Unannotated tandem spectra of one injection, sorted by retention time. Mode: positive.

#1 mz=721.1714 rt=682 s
strong (>30%): 718.9714 718.7206 718.4686 679.4584 563.3784 554.3737 518.3425 505.3383 496.3293 491.3148 489.8244 489.3233 467.3151 460.8030 460.2996 447.2902 438.2887 431.2816 409.2653 389.2488 380.2510 373.2401

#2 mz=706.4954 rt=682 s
strong (>30%): 703.4771 703.2261 702.9740 687.8068 687.4732 687.1375 686.8011
medium (5-30%): 703.9743 703.7217 702.8166 679.4550 621.4192 554.3774 505.3366 496.3319 467.8125 467.3086 447.2980 438.2913 389.2543 380.2509 175.1375

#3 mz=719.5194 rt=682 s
strong (>30%): 717.7418 717.4895 717.1606 716.4847 716.1540 703.2266 679.4529 621.4193 583.3923 563.3779 489.3203 467.3086 460.3019 447.2939 433.2792 431.2758 409.2712 402.2608 389.2528 380.2523 175.1363 117.0936

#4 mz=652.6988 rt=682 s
strong (>30%): 650.4120 649.6779 649.4307 649.1797 475.8208 461.7933 417.2692
medium (5-30%): 606.4012 540.8572 519.3302 447.2949 446.2854 405.2463 175.1368

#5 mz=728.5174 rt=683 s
strong (>30%): 707.1563 706.8187 706.4867 706.1517
medium (5-30%): 726.8204 726.4850 726.1481 725.4822 707.4915 687.1396 686.8001 569.3817 511.3375 482.3142 467.3094 453.2963 447.2927 438.2905 424.2721 409.7696 409.2708 175.1363

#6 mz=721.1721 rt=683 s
strong (>30%): 679.4563 621.4166 563.3756 525.3502 518.3451 505.3344 496.3351 491.3241 489.3211 467.3087 460.3039 447.2942 438.2863 433.2794 431.2816 409.2690 389.2518 373.2409 157.1078 117.0955

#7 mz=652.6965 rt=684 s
strong (>30%): 650.4039 649.6817 649.4207 584.3859 570.3719 511.3279 504.3253 490.3150 483.3177 465.2973 439.2757 409.2670
medium (5-30%): 649.1858 555.8617 555.3626 541.3220 497.8182 468.2934 363.1978 293.1866 176.0705 133.0894

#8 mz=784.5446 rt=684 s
strong (>30%): 784.5347
weak (<5%): 739.4780 736.4979 736.1628 735.8339 735.5020 721.4946 721.1602 720.8219 706.4821 706.1494 686.8005 612.4136 526.3397 497.3179 467.3009 439.2934 438.2880 424.2796 410.2601 157.1238 99.0842

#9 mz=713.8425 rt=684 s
strong (>30%): 711.7213 711.4757 711.2212 687.4702 433.2780 431.2832
medium (5-30%): 711.9744 710.9712 688.1424 687.8099 547.3614 518.3469 489.3204 467.3059 460.3015 447.2956 438.2900 409.2663 402.2622 380.2471 373.2392 117.0950

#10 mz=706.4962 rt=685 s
strong (>30%): 703.7269 703.4747 703.2230 702.9728 687.4749 687.1396 686.8036 679.4579 621.4159 563.3763 525.3495 505.3350 496.8326 496.3304 467.8145 467.3084 447.2919 438.7898 438.2895 409.2694 389.2509 117.0948

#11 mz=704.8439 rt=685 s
strong (>30%): 703.2241 702.9713 702.1473 701.8116 701.4810 686.8027 679.4625 621.4161 496.3265 467.3093 447.2937 438.2882 409.2669 389.2509 380.2467
medium (5-30%): 702.4794 687.1384 563.3771 525.3523 505.3361 496.8371 409.7707

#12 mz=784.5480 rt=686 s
strong (>30%): 782.8642 769.8625 740.0065 735.8494 735.5042 721.8279 721.1548 720.8265 706.8080 706.4866 706.1449 679.4556 584.3821 555.3674 554.8754 526.8406 526.3450 505.3352 497.3168 468.3022 467.3044 99.0853

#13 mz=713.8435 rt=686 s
strong (>30%): 711.7244 711.4730 711.2219 710.9705 431.2816
medium (5-30%): 711.9709 711.8117 687.4722 547.3632 518.3393 496.3294 489.3227 467.3119 460.3033 447.2915 438.2917 409.2669 402.2621 389.2532 380.2477 375.2368 117.0957

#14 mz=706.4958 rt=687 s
strong (>30%): 703.7242 703.4762 703.2250 702.9749 687.1401 686.8030 679.4568 621.4205 563.3783 554.3716 525.3527 505.3313 496.8359 496.3303 467.8135 467.3124 447.2927 438.2906 409.2678 389.2513 380.2460 117.0951

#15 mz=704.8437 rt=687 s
strong (>30%): 703.2234 702.9756 702.1451 701.8082 679.4587 621.4154 554.3700 525.3503 505.3358 496.8310 496.3300 467.8127 467.3113 447.2937 438.2869 409.2689 389.2491 380.2472
medium (5-30%): 701.4758 563.3763 438.7921 351.2272

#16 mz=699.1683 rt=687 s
strong (>30%): 696.9628 696.7170 696.4584 563.3769 554.8750 554.3666 525.3482 505.3331 496.8358 496.3301 467.8082 467.3132 447.2939 438.7920 438.2908 409.7691 409.2689 389.2504 380.2468 351.2293 175.1364 117.0951

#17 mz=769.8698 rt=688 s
strong (>30%): 721.4902 721.1553 720.8277 706.8146 706.4863 706.1471 446.2917
medium (5-30%): 738.5065 723.4879 721.8302 679.4595 591.3926 562.3675 533.8439 511.3363 475.8114 475.3087 388.2419 342.2200 117.0954 115.0795 87.0495

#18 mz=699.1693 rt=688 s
strong (>30%): 554.3737 525.3516 505.3356 496.8320 496.3339 467.8120 467.3116 447.2926 438.7929 438.2894 409.2689 389.2502 380.2479 117.0961
medium (5-30%): 696.9594 696.7107 621.4186 525.8523 409.7719 380.7479 351.2253 175.1380

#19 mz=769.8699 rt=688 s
strong (>30%): 769.8583
weak (<5%): 753.5040 751.5072 722.1693 721.5002 721.1633 720.8211 707.1509 706.8121 706.4933 706.1568 563.3820 533.3503 496.3303 475.8065 475.3058 467.3097 453.2954 447.2874 431.2787 389.2621 117.0940

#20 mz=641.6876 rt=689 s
strong (>30%): 641.6784
weak (<5%): 639.4119 638.4352 638.1785 584.3906 424.2610 402.2589

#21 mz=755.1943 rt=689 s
strong (>30%): 736.1731 735.8409 735.4987 707.1552 706.8187 706.4885 706.1516
medium (5-30%): 752.1819 751.8501 751.7599 751.5148 736.4990 707.4850 540.3465 525.3477 482.8143 453.7945 453.3017 447.2957 409.2749 389.2521 186.1261

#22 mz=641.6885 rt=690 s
strong (>30%): 639.3969 638.1658 621.4390 605.3871 598.4188 570.3663 549.3469 548.3560 496.3298 453.2892 349.1870 176.0655 117.0947

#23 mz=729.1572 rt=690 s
strong (>30%): 707.1541 706.8201 706.4846 706.1511
medium (5-30%): 707.4866
weak (<5%): 726.4906 725.8301 725.4988 711.4760 711.2216 707.8240

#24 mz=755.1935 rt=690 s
strong (>30%): 707.1532 706.8164 706.4871 706.1478
medium (5-30%): 751.5197 736.1677 735.8337 735.5154 709.4658 707.4893 569.3780 540.8641 540.3560 511.3397 496.3310 467.3027 438.2895 424.2736 409.2698 351.2308 117.0943 99.0864

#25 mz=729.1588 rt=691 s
strong (>30%): 707.1538 706.8199 706.4854 706.1502
medium (5-30%): 725.8302 725.4974 707.4885
weak (<5%): 726.1644 710.9789 707.8262

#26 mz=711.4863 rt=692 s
strong (>30%): 708.1552 707.8220 707.4872
medium (5-30%): 708.4940 707.1550 692.4730 687.4761 438.2910
weak (<5%): 709.9861 706.8171 687.1343 563.3703 496.3371 467.3055 460.8002 460.3017 438.7917 431.2842 389.2493 375.2369 373.2445 186.1253

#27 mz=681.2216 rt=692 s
strong (>30%): 681.2127 678.7098 678.4524 678.2057 677.9521
medium (5-30%): 679.4539 679.2115 678.9579 664.4486 409.2702
weak (<5%): 678.3146 664.2029 652.7128 467.3013

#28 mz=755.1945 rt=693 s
strong (>30%): 706.8213 706.4847 706.1505 453.2918
medium (5-30%): 737.5004 707.4948 707.1520 679.4628 540.3628 525.3505 511.3352 505.3283 496.3293 467.8103 447.2972 438.2873 424.2719 409.2695 395.2490 389.2521 157.1275 117.0949

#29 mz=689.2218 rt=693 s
strong (>30%): 687.4706 687.1364 686.8047
medium (5-30%): 685.9593 685.7067 563.3762 447.2917 432.2750 233.1775 175.1371 117.0949 108.0907
weak (<5%): 686.4344 653.1967 621.4214 467.3088 389.2468 186.1291 157.1284 137.1103 115.0802 99.0844

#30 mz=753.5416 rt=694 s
strong (>30%): 750.5168 707.1531 706.8158 706.4844 706.1505 482.3120
medium (5-30%): 751.5148 751.2542 751.0153 750.8431 750.7589 750.1661 737.5025 679.4672 540.3571 511.3372 467.3107 453.2952 424.2726 395.2514 313.1976 175.1379

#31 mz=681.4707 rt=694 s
strong (>30%): 681.4629 678.7026 678.4526 678.2010 677.9501
medium (5-30%): 679.4626 679.2020 678.9576 438.7946
weak (<5%): 678.8718 678.6039 666.9407 663.9394 525.3378 467.3052 438.2881

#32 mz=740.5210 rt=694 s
strong (>30%): 721.4977 721.1614 720.8239
medium (5-30%): 737.2402 736.9907 736.8405 736.5021 722.2351 721.8254 706.1520 518.3457 505.3375 467.3091 460.2999 438.7883 438.2905 409.2675 389.2520 380.2504 233.1785 132.1047 117.0954

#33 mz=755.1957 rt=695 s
strong (>30%): 706.8190 706.4844 706.1500 540.3533 496.3299 482.3181 438.2888
medium (5-30%): 737.5021 598.3927 554.3711 525.3532 511.8391 511.3355 467.3111 453.2917 424.2747 419.2626 409.2658 389.2558 366.2296 186.1270 99.0850

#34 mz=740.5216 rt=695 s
strong (>30%): 721.4908 721.1610 720.8294
medium (5-30%): 738.4949 737.4980 737.2308 736.7413 721.8234 679.4524 563.3714 554.3755 525.3521 496.3308 467.8099 467.3094 447.2974 438.2893 431.2811 409.2639 380.2529 175.1369 132.1059

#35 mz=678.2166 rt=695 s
strong (>30%): 675.2067 674.9529 674.7075 424.2766 164.0586 117.0946
medium (5-30%): 663.7063 641.6843 541.3501 526.3352 512.3240 490.3181 467.3036 435.9485 432.2768 410.2541 400.7668 351.2301

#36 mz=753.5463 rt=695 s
strong (>30%): 750.5127 707.1520 706.8197 706.4882 706.1495 482.3179 467.3108 453.7938 409.2715
medium (5-30%): 751.5074 750.9993 750.7446 737.5023 511.3445 496.3297 453.2924 424.2702 409.7715 395.2591 380.2473 175.1368 117.0949

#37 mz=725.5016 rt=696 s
strong (>30%): 725.4967 721.8269 707.1561 706.8197 706.4858 706.1521
medium (5-30%): 722.8298 722.4892 722.2225 722.1616 721.4995 707.4859
weak (<5%): 722.7344 721.9818 711.4753 707.8174

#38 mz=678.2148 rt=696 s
strong (>30%): 674.9594 674.6996 674.4604 591.3993 554.8839 554.3614 533.3665 497.8227 487.3311 468.8038 468.2962 439.2823 435.2723 409.2685 177.1164
medium (5-30%): 482.3134 475.3028 461.2858 438.2788 410.2592 87.0494

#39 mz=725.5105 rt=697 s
strong (>30%): 706.8203 706.4852 706.1508
medium (5-30%): 722.7289 722.4963 722.2315 722.1652 721.9828 721.8280 721.4969 707.4862 707.1562
weak (<5%): 409.2722

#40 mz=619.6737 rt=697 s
strong (>30%): 619.6657
medium (5-30%): 617.4260
weak (<5%): 617.3773 158.9667

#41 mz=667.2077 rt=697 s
strong (>30%): 667.1978
medium (5-30%): 664.4457 664.1992 663.9449 663.6923 663.4353
weak (<5%): 665.4423 664.6979 664.1227 482.3180 226.9561

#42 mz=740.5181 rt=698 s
strong (>30%): 740.5075
weak (<5%): 737.4915 737.2409 736.9807 736.7455 723.4847 721.1594 720.8281 679.4495 554.3709 547.8662 547.3651 505.3301 496.3306 489.3215 467.3074 460.3028 447.2949 438.2935 431.2896 409.2703 132.1053

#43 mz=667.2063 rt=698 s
strong (>30%): 667.1968
medium (5-30%): 664.4382 664.2007 663.9429 663.6903 226.9529
weak (<5%): 665.4493 664.9302 664.6888 663.4445 656.4452 652.9307 652.6837 563.3826 562.3705 475.3130 439.2802 435.9491 403.2544 158.9687 99.0853

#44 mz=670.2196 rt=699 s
strong (>30%): 667.7002 667.4467 667.1960 666.9444
medium (5-30%): 668.4501 668.1989 667.9498
weak (<5%): 667.8014

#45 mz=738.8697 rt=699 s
strong (>30%): 737.2415 736.9910 736.7396 736.4929 735.8428 735.4985 460.3023 431.2864 409.2715 117.0971
medium (5-30%): 736.1683 723.4912 679.4684 518.3439 505.3355 489.3260 447.2898 438.2898 431.7823 402.2587 389.2547 380.2452

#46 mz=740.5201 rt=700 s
strong (>30%): 737.4973 737.2377 736.9897 736.7389 665.4430 621.4181 547.3626 525.3515 505.3332 496.3276 489.8271 489.3241 467.8125 467.3162 460.2994 447.2930 438.2865 431.2815 409.2697 389.2497 380.2505 117.0955

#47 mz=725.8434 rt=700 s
strong (>30%): 725.8333
medium (5-30%): 706.8198 706.4847 706.1494
weak (<5%): 722.7297 722.4819 722.2317 707.4902 707.1516 679.4570 621.4207 554.3683 525.3588 505.3321 496.3305 467.8121 467.3147 447.2924 438.2872 409.2679 380.2469 186.1288

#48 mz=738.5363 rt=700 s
strong (>30%): 736.9879 736.7425 736.4952 467.3120 460.3033 431.2845
medium (5-30%): 735.8315 735.4946 679.4658 607.4033 576.3856 518.8439 518.3414 489.3207 447.2930 409.2682 402.2640 373.2426 233.1781 186.1283 175.1389 117.0953

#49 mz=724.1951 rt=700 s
strong (>30%): 721.8268 721.4936 721.1611 720.8260 706.4856 706.1495
medium (5-30%): 722.4798 722.2321 722.1638 721.9834 706.8212 679.4666 621.4210 525.3517 505.3348 496.3284 467.8142 467.3124 447.2922 438.2924 409.2689 380.2481

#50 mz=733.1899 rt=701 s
strong (>30%): 707.4915 707.1562 706.8232 706.4883
medium (5-30%): 731.4918 731.1673 547.3661 525.3444 496.3292 489.3246 460.3018 447.2961 438.2907 433.2760 431.7873 431.2791 409.2670 402.2625 389.2493 380.2486 351.2272 117.0947

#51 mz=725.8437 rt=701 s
strong (>30%): 706.8181 706.4852 706.1513 438.2890
medium (5-30%): 722.4792 707.4847 707.1526 679.4659 621.4184 563.3735 525.3538 505.3360 496.8341 496.3307 467.8098 467.3091 447.2912 438.7895 409.2699 389.2510 380.2469 117.0952

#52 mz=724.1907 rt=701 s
strong (>30%): 721.8356 721.4952 721.1610 720.8228 706.4848 706.1492 496.3316 467.3094 438.2894 409.2680
medium (5-30%): 722.4838 722.2289 722.1740 721.9898 706.8149 679.4601 554.3712 525.3538 447.2945 409.7666 389.2542 157.1259

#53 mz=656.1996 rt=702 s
strong (>30%): 656.1907
medium (5-30%): 652.9401 652.6870
weak (<5%): 653.6927 653.4380 653.1889 653.0353 651.4302 439.2844 90.9845

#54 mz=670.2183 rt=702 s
strong (>30%): 667.6979 667.4456 667.1961 666.9455
medium (5-30%): 668.2003 667.9490
weak (<5%): 668.4559 656.4323

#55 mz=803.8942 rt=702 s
strong (>30%): 803.8828
medium (5-30%): 755.1805
weak (<5%): 800.5631 755.5323 754.8438 740.8486 740.5014 740.1703 725.8416 706.4905 706.1505 584.4124 583.3943 526.8407 467.3155 409.2637 175.1355 157.1266 99.0836

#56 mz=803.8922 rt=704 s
strong (>30%): 803.8814
weak (<5%): 800.5465 789.5385 755.8578 755.5121 755.1833 754.8457 740.5029 740.1621 726.4875 726.1581 725.8350 725.4941 666.9799 526.8406 525.8563 468.3018 447.2969 409.7698 409.2719

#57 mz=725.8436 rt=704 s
strong (>30%): 725.8332
weak (<5%): 706.4863 706.1495 679.4584 621.4220 563.3779 554.3735 525.8544 525.3499 505.3347 496.8369 496.3334 467.8112 467.3115 447.2931 438.7903 438.2906 409.7719 409.2672 389.2512 380.2493 175.1375

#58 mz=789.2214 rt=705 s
strong (>30%): 740.8505 740.5057 740.1782 726.1639 725.8312 725.5074
medium (5-30%): 787.5220 787.2910 786.5419 769.5400 741.5104 591.3911 467.3164 446.2884 438.2940 431.2845 417.2713 244.1692 223.1417 117.0962 99.0855

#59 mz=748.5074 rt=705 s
strong (>30%): 726.4999 726.1666 725.8347 725.4983
medium (5-30%): 726.8369
weak (<5%): 746.1688 745.8365 745.4982 745.1791 727.1624

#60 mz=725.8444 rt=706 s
strong (>30%): 706.4859 679.4606 621.4199 583.3962 563.3779 554.3737 525.3512 505.3387 496.8321 496.3327 467.8124 467.3122 447.2959 438.7898 438.2891 409.7717 409.2699 389.2528 380.2499 186.1263
medium (5-30%): 175.1365

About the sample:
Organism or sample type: Mus musculus
Instrument: impact
Method: LC-MS C18 positive ESI, maXis Impact
Extract: 50% methanol
Latitude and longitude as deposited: 32.84 N, 117.26 W
Treatment: uninfected control
Health: healthy
Infection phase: post
Material: feces
Time: day 64 post-infection
Accession: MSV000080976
